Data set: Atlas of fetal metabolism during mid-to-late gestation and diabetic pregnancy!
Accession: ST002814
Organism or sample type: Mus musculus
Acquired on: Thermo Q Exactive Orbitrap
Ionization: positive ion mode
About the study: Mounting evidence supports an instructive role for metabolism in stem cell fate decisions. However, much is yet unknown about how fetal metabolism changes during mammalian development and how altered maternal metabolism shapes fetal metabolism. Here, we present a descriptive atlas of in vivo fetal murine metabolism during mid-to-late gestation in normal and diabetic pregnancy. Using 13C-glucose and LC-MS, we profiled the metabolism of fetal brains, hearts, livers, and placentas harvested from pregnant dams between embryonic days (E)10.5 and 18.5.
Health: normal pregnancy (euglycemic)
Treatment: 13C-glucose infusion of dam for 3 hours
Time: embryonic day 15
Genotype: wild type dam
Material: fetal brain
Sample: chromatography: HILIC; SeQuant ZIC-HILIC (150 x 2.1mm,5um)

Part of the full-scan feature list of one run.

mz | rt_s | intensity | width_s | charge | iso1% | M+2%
201.1120 | 547 | 1.2e4 | 22 | - | - | -
74.0970 | 551 | 1.3e5 | 25 | - | - | -
588.0857 | 551 | 1.3e5 | 16 | - | - | -
617.9479 | 551 | 4.7e4 | 35 | - | - | -
457.9251 | 551 | 3.7e4 | 16 | - | - | -
307.9458 | 551 | 3.5e4 | 25 | - | - | -
398.9932 | 551 | 3.1e4 | 22 | - | - | -
706.0822 | 551 | 2.8e4 | 13 | - | - | -
152.0704 | 551 | 2.7e4 | 22 | - | - | -
261.9847 | 551 | 2.6e4 | 19 | - | - | -
112.0508 | 551 | 2.5e4 | 25 | - | - | -
161.1282 | 551 | 2.5e4 | 25 | - | - | -
686.0627 | 551 | 2.4e4 | 13 | - | - | -
404.0615 | 551 | 2.2e4 | 19 | - | - | -
545.0435 | 551 | 2.1e4 | 13 | - | - | -
289.1137 | 551 | 2.1e4 | 48 | - | - | -
276.0739 | 551 | 1.9e4 | 19 | - | - | -
304.0591 | 551 | 1.7e4 | 16 | - | - | -
197.0382 | 551 | 1.5e4 | 19 | - | - | -
166.0972 | 551 | 1.5e4 | 44 | - | - | -
290.2683 | 551 | 1.5e4 | 392 | - | - | -
133.1246 | 554 | 1.0e5 | 22 | - | - | -
198.0760 | 554 | 7.6e4 | 19 | - | - | -
617.8226 | 554 | 3.7e4 | 25 | 2 | 72 | -
215.1023 | 554 | 3.4e4 | 28 | - | - | -
249.0461 | 554 | 2.5e4 | 22 | - | - | -
706.2250 | 554 | 2.0e4 | 32 | - | - | -
282.0764 | 554 | 1.5e4 | 19 | - | - | -
512.9471 | 554 | 1.5e4 | 16 | - | - | -
76.0214 | 554 | 1.2e4 | 32 | - | - | -
287.0323 | 554 | 1.1e4 | 13 | - | - | -
118.0687 | 554 | 1.1e4 | 19 | - | - | -
283.0184 | 557 | 7.7e4 | 22 | 1 | 32 | 27
262.0401 | 557 | 6.3e4 | 22 | - | - | -
264.0467 | 557 | 6.1e4 | 22 | - | - | -
267.0565 | 557 | 4.6e4 | 19 | - | - | -
171.0051 | 557 | 4.0e4 | 16 | - | - | -
176.9613 | 557 | 3.5e4 | 25 | - | - | -
469.0491 | 557 | 3.2e4 | 16 | - | - | -
279.0664 | 557 | 3.2e4 | 25 | - | - | -
562.1533 | 557 | 3.1e4 | 19 | - | - | -
246.0362 | 557 | 3.0e4 | 19 | - | - | -
245.0329 | 557 | 3.0e4 | 22 | - | - | -
244.0294 | 557 | 2.7e4 | 22 | - | - | -
315.1290 | 557 | 2.7e4 | 13 | - | - | -
414.8834 | 557 | 2.3e4 | 16 | - | - | -
289.0380 | 557 | 2.1e4 | 13 | - | - | -
286.0282 | 557 | 2.0e4 | 16 | - | - | -
617.6966 | 557 | 1.6e4 | 25 | - | - | -
247.0396 | 557 | 1.1e4 | 16 | - | - | -
261.0365 | 560 | 1.8e5 | 22 | - | - | -
310.1122 | 560 | 1.1e5 | 19 | - | - | -
312.1192 | 560 | 1.0e5 | 19 | - | - | -
273.0364 | 560 | 8.1e4 | 19 | - | - | -
311.1159 | 560 | 8.0e4 | 19 | - | - | -
316.1327 | 560 | 7.5e4 | 19 | - | - | -
313.1227 | 560 | 6.6e4 | 19 | - | - | -
274.0398 | 560 | 4.7e4 | 19 | - | - | -
263.0433 | 560 | 4.7e4 | 22 | - | - | -
275.0433 | 560 | 4.5e4 | 19 | - | - | -
618.1983 | 560 | 4.3e4 | 45 | - | - | -
276.0466 | 560 | 4.2e4 | 16 | - | - | -
308.0755 | 560 | 3.8e4 | 41 | - | - | -
314.1262 | 560 | 3.7e4 | 19 | - | - | -
318.1394 | 560 | 3.3e4 | 16 | - | - | -
317.1362 | 560 | 3.1e4 | 13 | - | - | -
313.0287 | 560 | 3.0e4 | 16 | - | - | -
219.0051 | 560 | 2.9e4 | 16 | - | - | -
256.9273 | 560 | 2.7e4 | 19 | - | - | -
277.0499 | 560 | 2.6e4 | 16 | - | - | -
237.0156 | 560 | 2.2e4 | 13 | - | - | -
265.0498 | 560 | 2.2e4 | 19 | - | - | -
278.9091 | 560 | 2.2e4 | 13 | - | - | -
240.9247 | 560 | 2.1e4 | 16 | - | - | -
220.0082 | 560 | 2.1e4 | 25 | - | - | -
309.0764 | 560 | 2.1e4 | 16 | - | - | -
315.0355 | 560 | 2.0e4 | 13 | - | - | -
221.0116 | 560 | 1.9e4 | 13 | - | - | -
496.9699 | 560 | 1.7e4 | 19 | - | - | -
89.0714 | 560 | 1.7e4 | 57 | - | - | -
204.0610 | 560 | 1.4e4 | 13 | - | - | -
95.0608 | 560 | 1.1e4 | 35 | - | - | -
227.2115 | 560 | 1.1e4 | 29 | - | - | -
191.0660 | 563 | 2.3e5 | 19 | 1 | 9 | -
205.1545 | 563 | 2.0e5 | 23 | 1 | 8 | -
231.0108 | 563 | 5.3e4 | 29 | - | - | -
618.0728 | 563 | 3.9e4 | 45 | - | - | -
280.2628 | 563 | 3.8e4 | 13 | - | - | -
283.2818 | 563 | 3.8e4 | 105 | - | - | -
303.0468 | 563 | 3.7e4 | 23 | - | - | -
310.1683 | 563 | 3.1e4 | 26 | - | - | -
347.1664 | 563 | 3.0e4 | 23 | - | - | -
321.0571 | 563 | 2.6e4 | 16 | - | - | -
291.0469 | 563 | 2.6e4 | 19 | - | - | -
299.3049 | 563 | 2.4e4 | 32 | - | - | -
150.0582 | 563 | 1.8e4 | 38 | - | - | -
246.9847 | 563 | 1.5e4 | 22 | - | - | -
304.0502 | 563 | 1.4e4 | 13 | - | - | -
309.1649 | 566 | 8.6e4 | 57 | - | - | -
337.1709 | 566 | 7.4e4 | 19 | 1 | 27 | 21
315.1851 | 566 | 4.4e4 | 23 | - | - | -
343.1914 | 566 | 3.6e4 | 19 | - | - | -
212.0735 | 566 | 3.5e4 | 48 | - | - | -
212.1113 | 566 | 2.6e4 | 49 | - | - | -
104.0924 | 566 | 2.4e4 | 29 | - | - | -
346.1241 | 566 | 2.2e4 | 23 | - | - | -
294.1395 | 566 | 1.9e4 | 13 | - | - | -
311.1714 | 566 | 1.7e4 | 23 | - | - | -
684.2538 | 566 | 1.5e4 | 13 | - | - | -
312.1748 | 566 | 1.3e4 | 13 | - | - | -
291.1293 | 570 | 1.5e5 | 19 | - | - | -
586.0943 | 570 | 1.3e5 | 19 | - | - | -
587.0976 | 570 | 1.2e5 | 22 | 1 | 54 | -
104.0955 | 570 | 9.5e4 | 10 | - | - | -
590.1079 | 570 | 7.6e4 | 22 | - | - | -
292.1326 | 570 | 7.2e4 | 19 | - | - | -
226.0554 | 570 | 6.0e4 | 26 | - | - | -
293.1360 | 570 | 4.7e4 | 16 | - | - | -
589.1045 | 570 | 4.7e4 | 22 | - | - | -
333.0587 | 570 | 4.0e4 | 19 | - | - | -
589.0432 | 570 | 3.2e4 | 13 | - | - | -
316.0319 | 570 | 2.8e4 | 16 | - | - | -
428.0782 | 570 | 2.8e4 | 16 | - | - | -
319.1603 | 570 | 2.2e4 | 19 | - | - | -
205.1182 | 570 | 1.8e4 | 19 | - | - | -
405.0085 | 573 | 2.0e5 | 22 | 1 | 12 | -
104.1189 | 573 | 1.4e5 | 13 | - | - | -
104.1219 | 573 | 4.9e4 | 19 | - | - | -
649.0207 | 573 | 4.1e4 | 23 | - | - | -
725.9243 | 573 | 3.8e4 | 23 | - | - | -
104.1171 | 573 | 3.6e4 | 19 | - | - | -
104.1147 | 573 | 2.8e4 | 19 | - | - | -
148.0966 | 573 | 2.7e4 | 49 | - | - | -
710.0343 | 573 | 2.7e4 | 13 | - | - | -
596.0608 | 573 | 2.4e4 | 20 | - | - | -
681.0680 | 573 | 1.8e4 | 32 | - | - | -
747.9058 | 573 | 1.5e4 | 19 | - | - | -
214.9706 | 573 | 1.4e4 | 66 | - | - | -
647.9338 | 573 | 1.2e4 | 16 | - | - | -
422.0350 | 576 | 2.3e5 | 26 | 1 | 11 | 5
212.1054 | 576 | 9.3e4 | 59 | - | - | -
97.9917 | 576 | 5.0e4 | 414 | - | - | -
513.0186 | 576 | 3.8e4 | 23 | - | - | -
605.9783 | 576 | 3.3e4 | 19 | - | - | -
589.0086 | 576 | 2.8e4 | 26 | - | - | -
567.9686 | 576 | 2.1e4 | 26 | - | - | -
680.9241 | 576 | 1.8e4 | 16 | - | - | -
365.2061 | 576 | 1.6e4 | 138 | - | - | -
143.1065 | 576 | 1.2e4 | 38 | - | - | -
104.0791 | 579 | 2.2e5 | 29 | - | - | -
242.6415 | 579 | 2.0e5 | 26 | 2 | 28 | -
104.1195 | 579 | 1.3e5 | 16 | - | - | -
546.9978 | 579 | 1.3e5 | 26 | 1 | 25 | 15
627.9476 | 579 | 1.1e5 | 26 | 1 | 26 | 14
364.0643 | 579 | 9.6e4 | 23 | - | - | -
427.0941 | 579 | 5.8e4 | 23 | - | - | -
586.9750 | 579 | 5.6e4 | 26 | - | - | -
551.9517 | 579 | 5.5e4 | 40 | 1 | 29 | -
327.5957 | 579 | 4.9e4 | 16 | - | - | -
240.1419 | 579 | 4.7e4 | 483 | - | - | -
348.0693 | 579 | 4.6e4 | 23 | - | - | -
512.0153 | 579 | 3.6e4 | 23 | - | - | -
828.4228 | 579 | 3.4e4 | 50 | - | - | -
538.0826 | 579 | 2.0e4 | 13 | - | - | -
993.3029 | 579 | 1.7e4 | 40 | - | - | -
719.0891 | 579 | 1.7e4 | 29 | - | - | -
643.9254 | 579 | 1.4e4 | 23 | - | - | -
128.0706 | 579 | 1.1e4 | 103 | - | - | -
177.0504 | 583 | 1.8e5 | 19 | - | - | -
709.9336 | 583 | 1.7e5 | 43 | - | - | -
104.1361 | 583 | 1.1e5 | 26 | - | - | -
178.0537 | 583 | 1.1e5 | 19 | - | - | -
319.1127 | 583 | 9.2e4 | 16 | - | - | -
104.1033 | 583 | 7.5e4 | 19 | - | - | -
179.0571 | 583 | 6.5e4 | 19 | - | - | -
710.3634 | 583 | 6.4e4 | 50 | - | - | -
260.0524 | 583 | 6.3e4 | 23 | - | - | -
265.1113 | 583 | 5.0e4 | 36 | - | - | -
212.1092 | 583 | 4.5e4 | 138 | - | - | -
180.0604 | 583 | 2.9e4 | 13 | - | - | -
135.0480 | 583 | 2.4e4 | 16 | - | - | -
212.0495 | 583 | 2.2e4 | 57 | - | - | -
484.2755 | 583 | 2.2e4 | 19 | - | - | -
104.1000 | 583 | 1.9e4 | 26 | - | - | -
649.9289 | 583 | 1.9e4 | 33 | - | - | -
136.0513 | 583 | 1.8e4 | 13 | - | - | -
417.1607 | 583 | 1.6e4 | 16 | - | - | -
386.2308 | 583 | 1.4e4 | 13 | - | - | -
261.0365 | 586 | 2.2e5 | 23 | 1 | 26 | 23
710.0768 | 586 | 1.8e5 | 47 | - | - | -
621.4433 | 586 | 1.4e5 | 50 | - | - | -
212.1778 | 586 | 1.3e5 | 88 | - | - | -
710.2202 | 586 | 1.3e5 | 37 | - | - | -
621.1926 | 586 | 1.1e5 | 50 | 2 | 62 | -
243.0260 | 586 | 1.0e5 | 23 | - | - | -
225.0155 | 586 | 9.9e4 | 20 | - | - | -
282.0764 | 586 | 3.9e4 | 20 | - | - | -
768.0309 | 586 | 3.6e4 | 16 | - | - | -
750.0675 | 586 | 3.4e4 | 19 | - | - | -
284.1962 | 586 | 3.2e4 | 157 | - | - | -
